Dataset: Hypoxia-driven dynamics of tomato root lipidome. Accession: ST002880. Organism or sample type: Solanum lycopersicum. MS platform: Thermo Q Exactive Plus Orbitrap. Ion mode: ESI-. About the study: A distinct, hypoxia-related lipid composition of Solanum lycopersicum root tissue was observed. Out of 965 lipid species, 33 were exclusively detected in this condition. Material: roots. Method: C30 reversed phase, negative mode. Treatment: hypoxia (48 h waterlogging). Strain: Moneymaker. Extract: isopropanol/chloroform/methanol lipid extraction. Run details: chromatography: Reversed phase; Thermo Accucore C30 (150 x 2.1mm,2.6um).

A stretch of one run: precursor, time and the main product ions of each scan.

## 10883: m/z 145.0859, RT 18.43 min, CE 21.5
mass	115.9194	100.9322	116.9195	99.9244	101.9325	116.9273	101.0595	83.0488	145.0857
rel. int.	1000	390	106	46	44	38	35	26	21

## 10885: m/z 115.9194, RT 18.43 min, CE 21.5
mass	115.9194	99.9244	70.4050
rel. int.	1000	113	13

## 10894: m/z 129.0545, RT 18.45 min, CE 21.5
mass	99.9243	85.0281	129.0546	101.0230	84.9374
rel. int.	1000	837	541	481	354

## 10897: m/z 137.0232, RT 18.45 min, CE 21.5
mass	137.0234	93.0333	108.0199	84.8755	52.9534
rel. int.	1000	791	224	127	100

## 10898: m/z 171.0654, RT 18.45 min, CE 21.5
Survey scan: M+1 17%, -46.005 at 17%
mass	127.0752	171.0652	127.1113	109.0648	115.9201	62.0014	58.9858	120.9721
rel. int.	1000	538	121	115	89	80	76	72

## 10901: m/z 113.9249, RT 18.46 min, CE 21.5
mass	113.9249	68.9943	69.9976	97.9299	70.8782	59.0488	97.9241	109.9560
rel. int.	1000	430	399	117	54	21	17	10

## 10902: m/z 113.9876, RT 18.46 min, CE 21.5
mass	68.9943	69.9976	97.9299	113.9874	57.0331	59.0488	112.0520
rel. int.	1000	810	248	183	31	29	23

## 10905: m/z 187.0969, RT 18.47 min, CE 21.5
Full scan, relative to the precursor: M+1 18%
mass	187.0968	125.0960	159.8929	158.8920	143.8977	142.8970	126.0993	59.0123	113.9247	115.9197	125.0592	169.0858	52.9252
rel. int.	1000	459	178	147	115	80	40	20	18	16	15	14	12

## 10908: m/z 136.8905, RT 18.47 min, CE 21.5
mass	136.8905	93.0332
rel. int.	1000	169

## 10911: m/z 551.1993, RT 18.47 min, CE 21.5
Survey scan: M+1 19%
mass	112.9843	71.0563	68.9943	312.2030	51.0590
rel. int.	1000	157	80	31	26

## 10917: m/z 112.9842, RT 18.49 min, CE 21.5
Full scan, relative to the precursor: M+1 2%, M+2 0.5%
mass	68.9943	112.9842
rel. int.	1000	97

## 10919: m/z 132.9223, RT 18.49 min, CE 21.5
mass	115.9194	132.9222	100.9321	116.9196
rel. int.	1000	197	75	40

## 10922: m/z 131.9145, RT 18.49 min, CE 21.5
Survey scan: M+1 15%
mass	115.9194	100.9322	99.9244
rel. int.	1000	60	57

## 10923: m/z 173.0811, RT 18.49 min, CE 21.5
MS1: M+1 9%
mass	173.0810	111.0803	129.8781	116.9273	115.9193	99.9243	59.0125	129.0910	129.0539	90.0216
rel. int.	1000	647	123	116	101	90	75	50	36	24

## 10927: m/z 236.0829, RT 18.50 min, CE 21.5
mass	68.9912	178.0400	176.0245	68.9870	91.9298	174.0084	236.0831	103.9189	204.9398	203.9394	107.9244	78.9882	147.9623	232.2281	112.9849
rel. int.	1000	526	505	222	207	169	119	107	92	50	49	46	45	44	43

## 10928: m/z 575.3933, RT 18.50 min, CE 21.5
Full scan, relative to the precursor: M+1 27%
mass	112.9843	70.7914	68.9944	70.7872	165.8244	61.4035	204.2800	140.1898	105.7732
rel. int.	1000	87	81	68	26	24	24	23	21

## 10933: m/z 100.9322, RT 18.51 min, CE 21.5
mass	100.9322	70.4267	70.4309
rel. int.	1000	17	11

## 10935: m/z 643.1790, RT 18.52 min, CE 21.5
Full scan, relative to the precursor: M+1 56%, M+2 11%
mass	158.9745	115.9194	100.9322	116.9270	107.0583	266.0143
rel. int.	1000	492	210	25	23	21

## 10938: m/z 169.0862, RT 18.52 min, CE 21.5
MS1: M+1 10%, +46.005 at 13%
mass	125.0959	169.0860	125.0595	97.0646	71.0487	52.9579	107.8752	83.0485	74.8873
rel. int.	1000	418	112	67	60	42	40	37	35

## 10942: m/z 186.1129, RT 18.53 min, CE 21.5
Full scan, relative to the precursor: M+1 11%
mass	186.1128	125.0959	158.8923	142.8972	70.9002	70.8961	139.8883	70.8942
rel. int.	1000	591	172	88	78	40	35	24

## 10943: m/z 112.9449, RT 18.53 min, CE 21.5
mass	68.9943
rel. int.	1000

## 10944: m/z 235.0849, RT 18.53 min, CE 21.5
mass	70.0359	145.0158	90.9320	146.9589	202.9383	128.9845	176.0242	102.9321	106.9272	103.9188	173.0106	185.8049	54.0384	64.9007
rel. int.	1000	659	345	330	249	188	180	169	160	139	121	112	91	83

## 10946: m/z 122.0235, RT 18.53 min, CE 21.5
mass	122.0237	94.0283	71.0398	71.0356	79.0629
rel. int.	1000	300	281	156	79

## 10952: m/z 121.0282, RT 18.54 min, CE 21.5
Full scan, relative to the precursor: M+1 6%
mass	121.0282	94.0285	100.9242	70.9887	97.9352	78.8724
rel. int.	1000	51	19	19	19	18

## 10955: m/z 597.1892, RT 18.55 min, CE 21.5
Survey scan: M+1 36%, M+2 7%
mass	158.9745	115.9194	100.9323	70.9867	112.9840	583.9955	580.6426	121.1071	70.9838	122.1563	148.1434
rel. int.	1000	498	185	140	130	31	31	30	28	26	21

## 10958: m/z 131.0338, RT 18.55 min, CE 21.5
mass	113.9249	87.0436	99.9243	70.8986	131.0337	85.0644	98.9377	70.8944	113.0241
rel. int.	1000	378	287	171	149	94	80	59	48

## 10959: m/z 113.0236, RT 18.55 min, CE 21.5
mass	68.9943
rel. int.	1000

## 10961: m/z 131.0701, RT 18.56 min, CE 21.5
mass	113.9249	99.9243	87.0437	131.0702	85.0644	98.9381	85.0281	113.0230	73.9341
rel. int.	1000	433	336	325	113	80	59	54	50

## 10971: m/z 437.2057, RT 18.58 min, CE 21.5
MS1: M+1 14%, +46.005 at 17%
mass	112.9842	68.9943	162.1535	304.0864	155.1729	345.8050	111.0844	91.0799
rel. int.	1000	117	41	40	36	34	32	30

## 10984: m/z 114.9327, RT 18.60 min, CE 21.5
mass	114.9328	99.9244	68.9942	97.9301	71.0488
rel. int.	1000	726	208	97	19
